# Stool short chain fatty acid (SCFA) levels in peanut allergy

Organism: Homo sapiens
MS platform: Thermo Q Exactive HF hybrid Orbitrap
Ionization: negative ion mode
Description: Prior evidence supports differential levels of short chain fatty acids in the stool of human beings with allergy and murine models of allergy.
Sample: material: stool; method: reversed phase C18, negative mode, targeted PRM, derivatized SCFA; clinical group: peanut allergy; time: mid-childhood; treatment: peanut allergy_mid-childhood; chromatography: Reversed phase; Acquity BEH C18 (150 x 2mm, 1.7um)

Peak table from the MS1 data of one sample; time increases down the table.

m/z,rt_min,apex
271.922,8.24,3.2e4
261.001,8.24,2.8e4
246.887,8.24,2.7e4
327.974,8.24,1.9e4
241.892,8.24,1.8e4
176.960,8.24,1.5e4
259.817,8.24,1.5e4
158.892,8.24,1.2e4
236.759,8.24,1.2e4
207.025,8.24,1.1e4
308.917,8.24,1.1e4
307.891,8.24,9.4e3
199.805,8.24,2.2e4
273.919,8.24,1.5e4
153.933,8.24,1.3e4
350.013,8.24,9.8e3
302.899,8.24,9.1e3
275.906,8.24,8.2e3
171.066,8.24,7.8e3
155.931,8.24,7.1e3
420.842,8.25,2.3e4
165.894,8.25,1.8e4
329.839,8.25,1.6e4
162.838,8.25,1.4e4
154.995,8.25,9.2e3
352.873,8.25,7.6e3
214.048,8.25,6.4e3
235.991,8.25,1.9e4
187.018,8.25,1.5e4
311.834,8.25,1.2e4
215.013,8.25,9.7e3
212.998,8.25,9.6e3
256.847,8.25,7.8e3
200.919,8.25,6.7e3
160.841,8.26,1.3e4
184.889,8.26,1.2e4
164.895,8.26,8.7e3
162.998,8.26,8.3e3
155.865,8.26,7.6e3
295.021,8.26,6.7e3
189.889,8.26,8.8e3
269.026,8.26,8.6e3
251.051,8.26,7.8e3
218.963,8.26,6.4e3
153.868,8.27,1.0e4
314.851,8.27,7.0e3
209.919,8.27,6.6e3
195.025,8.27,6.0e3
186.998,8.27,7.6e3
424.819,8.27,7.3e3
295.041,8.27,6.8e3
355.004,8.27,6.8e3
257.026,8.28,1.4e4
222.911,8.28,1.0e4
225.916,8.28,6.8e3
488.829,8.28,6.5e3
429.860,8.28,6.3e3
304.918,8.28,9.0e3
231.008,8.28,8.6e3
283.947,8.28,7.8e3
186.929,8.28,7.5e3
196.885,8.28,6.3e3
168.030,8.29,6.8e3
277.995,8.29,6.5e3
233.024,8.29,6.5e3
228.909,8.29,6.0e3
265.851,8.30,3.2e4
325.863,8.30,1.3e4
185.006,8.30,6.3e3
228.160,8.30,2.8e4
237.925,8.30,1.1e4
363.043,8.31,1.7e4
201.054,8.31,7.8e3
325.902,8.31,7.4e3
184.895,8.31,7.1e3
226.900,8.31,6.9e3
351.029,8.31,6.1e3
299.027,8.31,3.0e4
218.989,8.31,1.7e4
350.859,8.31,1.2e4
280.094,8.31,7.6e3
227.031,8.31,7.0e3
173.081,8.31,6.9e3
362.942,8.31,6.3e3
195.811,8.32,3.1e4
393.083,8.32,7.5e3
164.897,8.32,5.9e3
343.868,8.32,1.3e4
247.924,8.33,1.1e4
333.899,8.33,7.5e3
349.938,8.34,2.4e4
234.934,8.34,9.8e3
173.829,8.34,2.3e4
220.984,8.34,8.1e3
463.123,8.34,7.4e3
310.997,8.34,6.7e3
236.979,8.35,2.0e4
250.888,8.35,1.1e4
231.008,8.35,7.0e3
393.020,8.35,6.3e3
411.011,8.35,6.1e3
348.993,8.35,6.1e3
310.002,8.35,1.2e4
379.004,8.35,6.8e3
170.987,8.36,1.3e4
283.914,8.37,1.6e4
190.993,8.37,1.3e4
194.057,8.37,7.2e3
235.861,8.38,2.0e4
174.998,8.38,9.7e3
312.173,8.38,7.9e3
209.919,8.38,6.9e3
267.007,8.39,6.2e3
261.893,8.39,7.3e3
355.004,8.39,6.4e3
262.912,8.40,2.8e4
235.863,8.40,1.6e4
155.865,8.40,6.9e3
361.873,8.40,1.5e4
213.113,8.40,9.3e3
226.900,8.40,7.9e3
164.996,8.40,6.1e3
356.831,8.40,1.4e4
317.043,8.40,7.3e3
230.909,8.41,7.0e3
239.093,8.41,2.2e4
256.847,8.41,7.9e3
325.902,8.41,6.3e3
235.990,8.42,2.2e4
436.878,8.42,6.0e3
352.988,8.42,8.4e3
255.006,8.42,6.1e3
170.987,8.43,1.3e4
259.934,8.43,7.6e3
195.025,8.43,6.7e3
164.897,8.43,6.2e3
166.926,8.43,1.1e4
362.942,8.43,6.1e3
215.014,8.44,8.1e3
251.051,8.44,7.4e3
388.171,8.44,6.6e3
441.021,8.44,6.3e3
227.967,8.44,6.1e3
279.010,8.44,5.9e3
190.993,8.45,1.3e4
185.006,8.45,7.4e3
153.016,8.45,6.8e3
231.006,8.45,5.9e3
277.877,8.45,1.5e4
252.994,8.45,6.9e3
306.074,8.46,1.8e4
238.047,8.46,1.4e4
227.011,8.46,7.6e3
235.861,8.46,2.1e4
262.852,8.46,1.1e4
203.013,8.47,1.6e4
208.073,8.47,1.1e4
166.907,8.47,7.7e3
446.031,8.47,7.0e3
236.759,8.47,6.3e3
418.036,8.47,1.4e4
174.998,8.47,9.6e3
435.972,8.47,7.3e3
368.087,8.48,2.2e4
265.911,8.48,2.0e4
414.093,8.48,1.4e4
265.109,8.48,8.5e3
249.964,8.48,5.9e3
433.975,8.48,9.7e3
271.041,8.48,9.5e3
375.029,8.48,6.9e3
355.004,8.48,6.8e3
242.875,8.48,6.5e3
396.990,8.48,6.3e3
260.005,8.48,6.0e3
170.833,8.49,1.9e4
203.844,8.49,1.3e4
278.990,8.49,8.8e3
188.933,8.49,7.2e3
174.997,8.50,8.4e3
154.927,8.50,6.6e3
251.822,8.50,6.5e3
325.902,8.50,6.2e3
226.900,8.50,6.6e3
339.909,8.50,6.0e3
183.007,8.50,9.0e3
333.939,8.50,7.2e3
411.011,8.50,6.3e3
242.014,8.51,6.6e3
228.909,8.51,6.0e3
267.848,8.51,2.1e4
172.830,8.51,9.5e3
345.018,8.51,8.3e3
226.900,8.52,7.5e3
424.819,8.52,7.4e3
317.831,8.52,7.2e3
369.020,8.52,7.6e3
324.859,8.52,7.4e3
228.964,8.53,7.9e3
405.018,8.53,7.6e3
259.934,8.53,6.4e3
209.919,8.53,7.0e3
352.873,8.54,7.4e3
221.842,8.54,6.2e3
299.920,8.54,1.4e4
442.895,8.54,8.7e3
283.947,8.54,8.2e3
382.999,8.54,6.5e3
318.875,8.54,6.5e3
201.054,8.55,7.0e3
249.964,8.55,6.6e3
155.865,8.55,6.4e3
217.009,8.55,6.2e3
317.043,8.55,6.1e3
252.994,8.55,6.0e3
162.019,8.55,1.3e4
186.888,8.55,7.9e3
379.004,8.55,7.2e3
362.942,8.55,6.4e3
427.005,8.55,5.9e3
168.836,8.55,1.1e4
194.057,8.55,6.4e3
355.862,8.55,5.8e3
375.029,8.56,6.3e3
456.128,8.57,9.4e3
202.997,8.57,6.4e3
325.013,8.57,6.2e3
235.863,8.57,1.9e4
207.877,8.57,6.8e3
225.916,8.57,6.8e3
380.238,8.57,6.7e3
399.920,8.57,6.3e3
488.829,8.57,6.1e3
233.024,8.58,6.3e3
385.031,8.58,6.1e3
211.831,8.58,6.1e3
339.909,8.59,7.0e3
227.967,8.60,7.4e3
217.029,8.60,7.3e3
234.158,8.60,6.9e3
154.991,8.60,6.8e3
429.860,8.60,6.7e3
249.016,8.60,6.3e3
403.879,8.60,7.2e3
343.023,8.61,7.8e3
151.039,8.61,6.7e3
222.911,8.61,6.3e3
367.020,8.61,6.2e3
317.831,8.61,6.7e3
379.235,8.62,3.1e4
256.890,8.62,1.0e4
249.019,8.62,8.8e3
174.997,8.62,7.7e3
214.048,8.62,6.7e3
411.011,8.62,6.6e3
322.887,8.63,9.3e3
272.899,8.63,9.1e3
456.128,8.63,7.8e3
189.889,8.63,7.7e3
409.015,8.63,5.9e3
198.922,8.63,1.1e4
180.991,8.63,7.3e3
226.901,8.63,6.4e3
202.997,8.64,6.2e3
305.918,8.64,6.1e3
218.989,8.64,2.0e4
472.084,8.64,8.7e3
493.068,8.64,8.6e3
221.903,8.64,8.6e3
279.047,8.64,7.1e3
352.873,8.64,6.8e3
325.097,8.64,6.1e3
445.065,8.65,3.2e4
491.071,8.65,1.9e4
489.001,8.65,1.7e4
447.063,8.65,9.9e3
166.907,8.65,9.6e3
228.909,8.65,8.4e3
307.875,8.65,8.1e3
310.997,8.65,7.9e3
324.017,8.65,7.9e3
269.026,8.65,7.2e3
260.981,8.65,6.2e3
489.032,8.65,1.0e4
200.919,8.65,7.5e3
293.026,8.65,5.9e3
310.161,8.66,3.4e4
221.921,8.66,2.6e4
229.010,8.66,2.3e4
485.074,8.66,2.3e4
424.080,8.66,9.8e3
159.981,8.66,9.5e3
223.918,8.66,9.3e3
234.158,8.66,8.3e3
171.066,8.66,7.7e3
183.007,8.66,7.1e3
170.987,8.66,1.1e4
164.996,8.66,8.9e3
297.017,8.66,7.3e3
295.041,8.66,6.9e3
269.002,8.66,5.8e3
300.992,8.66,2.0e4
207.984,8.66,7.5e3
181.009,8.66,7.2e3
251.822,8.66,5.9e3
343.023,8.67,7.5e3
380.238,8.67,7.1e3
234.052,8.67,2.2e4
235.990,8.67,2.2e4
161.893,8.67,8.3e3
180.812,8.67,6.6e3
377.009,8.67,6.5e3
236.759,8.68,1.4e4
215.014,8.68,8.6e3
393.020,8.68,7.2e3
254.892,8.68,1.3e4
224.921,8.68,1.0e4
329.044,8.68,7.4e3
155.931,8.68,7.1e3
375.029,8.68,6.5e3
182.977,8.69,7.9e3
207.025,8.69,7.6e3
305.918,8.69,7.2e3
349.030,8.69,6.8e3
241.132,8.69,9.8e3
297.898,8.69,8.0e3
186.888,8.69,6.8e3
227.011,8.69,6.1e3
207.005,8.69,7.7e3
230.909,8.69,7.2e3
186.929,8.69,6.2e3
295.882,8.69,6.1e3
211.831,8.70,6.6e3
347.014,8.70,6.2e3
249.964,8.70,6.2e3
183.007,8.70,9.0e3
185.006,8.70,7.8e3
154.918,8.70,5.9e3
293.885,8.71,1.7e4
339.909,8.71,6.2e3
429.860,8.71,7.8e3
198.093,8.72,2.9e4
199.921,8.72,2.4e4
201.054,8.72,6.8e3
251.822,8.72,6.2e3
235.860,8.72,1.8e4
282.950,8.72,1.5e4
190.993,8.72,1.3e4
269.002,8.73,6.5e3
356.112,8.73,8.4e3
222.911,8.74,7.0e3
229.901,8.74,6.2e3
207.878,8.74,6.1e3
235.863,8.74,1.9e4
186.998,8.75,6.9e3
317.831,8.75,7.1e3
168.991,8.76,6.2e3
488.830,8.76,6.0e3
243.947,8.76,8.8e3
226.918,8.76,7.4e3
186.929,8.77,6.2e3
375.879,8.77,9.4e3
218.057,8.77,6.9e3
287.913,8.77,6.2e3
155.931,8.77,6.2e3
295.041,8.77,5.8e3
424.819,8.78,7.9e3
242.875,8.79,6.3e3
271.062,8.79,9.3e3
333.899,8.79,7.7e3
174.997,8.79,7.6e3
259.856,8.79,7.4e3
268.986,8.80,3.2e4
314.875,8.80,6.5e3
411.011,8.80,6.1e3
349.030,8.80,5.9e3
209.919,8.80,6.6e3
261.893,8.81,7.8e3
298.847,8.81,6.4e3
278.990,8.81,7.6e3
195.005,8.81,7.0e3
375.029,8.81,6.5e3
365.772,8.82,3.3e4
292.011,8.82,9.4e3
492.787,8.82,7.1e3
259.021,8.82,6.6e3
230.909,8.82,6.0e3
170.987,8.82,1.7e4
220.913,8.82,1.6e4
394.888,8.82,1.0e4
267.909,8.82,9.9e3
367.769,8.82,8.7e3
228.964,8.82,7.2e3
300.844,8.82,7.1e3
255.010,8.82,6.0e3
219.845,8.83,8.7e3
494.785,8.83,8.7e3
221.903,8.83,8.3e3
362.942,8.83,6.0e3
491.185,8.83,1.9e4
